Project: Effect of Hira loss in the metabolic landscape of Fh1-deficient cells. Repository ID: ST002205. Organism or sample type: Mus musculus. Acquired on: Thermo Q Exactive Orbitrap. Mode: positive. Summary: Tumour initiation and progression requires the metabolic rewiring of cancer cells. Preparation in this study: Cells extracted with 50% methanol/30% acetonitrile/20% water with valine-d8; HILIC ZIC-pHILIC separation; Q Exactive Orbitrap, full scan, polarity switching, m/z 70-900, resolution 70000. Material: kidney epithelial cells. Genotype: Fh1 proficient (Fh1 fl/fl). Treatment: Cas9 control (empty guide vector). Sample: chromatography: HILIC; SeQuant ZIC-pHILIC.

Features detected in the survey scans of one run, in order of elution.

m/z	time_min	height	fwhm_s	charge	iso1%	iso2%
198.124	14.30	3.5e5	149	-	-	-
830.943	14.30	3.1e5	7	-	-	-
486.280	14.30	2.5e5	42	-	-	-
289.139	14.30	2.3e5	16	-	-	-
391.284	14.32	4.5e5	293	-	-	-
212.074	14.32	2.5e5	15	-	-	-
714.474	14.36	3.2e5	11	-	-	-
142.948	14.38	3.1e5	42	-	-	-
823.427	14.38	2.8e5	11	2	89	-
619.946	14.38	2.7e5	4	-	-	-
275.258	14.38	2.3e5	33	-	-	-
428.275	14.39	4.2e5	84	-	-	-
180.102	14.39	2.3e5	34	-	-	-
90.091	14.41	2.5e6	68	-	-	-
130.050	14.41	1.1e6	19	-	-	-
91.054	14.41	3.3e5	16	-	-	-
705.794	14.45	4.3e5	11	-	-	-
146.980	14.49	1.4e6	142	-	-	-
141.066	14.49	5.5e5	224	-	-	-
169.097	14.49	2.5e5	29	-	-	-
167.081	14.49	2.5e5	5	-	-	-
79.021	14.51	2.5e6	6	-	-	-
98.983	14.53	6.5e5	37	-	-	-
406.202	14.53	2.4e5	9	-	-	-
212.061	14.57	2.4e5	12	-	-	-
823.927	14.59	2.8e5	22	-	-	-
285.147	14.63	2.5e5	28	-	-	-
81.017	14.65	2.4e5	9	-	-	-
340.190	14.67	4.4e5	11	-	-	-
831.027	14.67	3.2e5	20	-	-	-
84.081	14.69	1.3e6	9	-	-	-
146.165	14.69	1.2e6	12	-	-	-
129.102	14.69	9.1e5	14	-	-	-
89.107	14.69	8.5e5	14	-	-	-
569.288	14.69	2.8e5	11	-	-	-
394.189	14.69	2.6e5	8	-	-	-
212.121	14.69	2.4e5	23	-	-	-
212.014	14.69	2.3e5	16	-	-	-
213.094	14.71	1.6e6	7	-	-	-
300.194	14.71	9.6e5	13	-	-	-
399.144	14.71	7.9e5	20	-	-	-
169.094	14.71	4.6e5	14	-	-	-
196.080	14.71	4.0e5	79	-	-	-
148.110	14.71	3.4e5	9	-	-	-
89.549	14.71	2.5e5	7	-	-	-
98.983	14.73	5.6e5	5	-	-	-
446.167	14.73	2.9e5	9	-	-	-
212.087	14.75	2.3e6	27	-	-	-
323.174	14.75	5.1e5	39	-	-	-
212.075	14.75	4.4e5	67	-	-	-
168.069	14.75	4.2e5	35	-	-	-
767.180	14.75	2.8e5	9	-	-	-
212.084	14.76	2.6e6	88	-	-	-
270.148	14.76	2.1e6	42	1	11	-
252.997	14.76	1.1e6	325	-	-	-
382.200	14.76	1.1e6	28	-	-	-
395.160	14.76	5.4e5	23	-	-	-
823.759	14.76	5.2e5	11	-	-	-
578.273	14.76	3.7e5	11	-	-	-
231.124	14.76	3.2e5	8	-	-	-
344.227	14.76	2.9e5	15	-	-	-
137.071	14.76	2.6e5	9	-	-	-
396.167	14.76	2.4e5	11	-	-	-
315.158	14.78	2.4e6	30	-	-	-
88.076	14.78	2.1e6	6	-	-	-
377.941	14.78	4.3e5	13	-	-	-
180.159	14.78	2.9e5	35	-	-	-
619.945	14.80	3.5e5	6	-	-	-
559.157	14.82	2.4e5	18	-	-	-
124.087	14.84	2.5e6	5	-	-	-
98.983	14.84	7.1e5	122	-	-	-
714.724	14.84	3.2e5	5	-	-	-
316.161	14.84	3.2e5	33	-	-	-
183.101	14.84	2.5e5	9	-	-	-
830.943	14.84	2.3e5	22	-	-	-
128.071	14.86	6.1e5	65	-	-	-
212.115	14.86	4.3e5	39	-	-	-
406.189	14.86	3.7e5	5	-	-	-
224.185	14.86	2.3e5	12	-	-	-
151.050	14.88	2.4e5	16	-	-	-
212.081	14.90	1.1e6	61	-	-	-
84.044	14.90	2.3e5	14	-	-	-
251.000	14.92	1.8e6	330	-	-	-
617.696	14.92	3.2e5	3	-	-	-
212.128	14.92	2.4e5	26	-	-	-
709.932	14.94	4.8e5	12	-	-	-
195.122	14.94	3.3e5	37	-	-	-
173.092	14.94	2.4e5	6	-	-	-
88.076	14.96	2.1e6	12	1	8	-
706.511	14.98	5.1e5	7	-	-	-
158.081	14.98	5.0e5	219	-	-	-
175.111	15.00	1.3e6	15	-	-	-
174.992	15.00	4.2e5	121	-	-	-
175.131	15.00	2.9e5	14	-	-	-
193.133	15.00	2.6e5	17	-	-	-
597.293	15.02	5.2e5	12	1	37	-
710.362	15.02	4.4e5	9	-	-	-
710.075	15.04	6.5e5	16	-	-	-
70.065	15.04	3.8e5	7	-	-	-
621.317	15.04	3.7e5	7	-	-	-
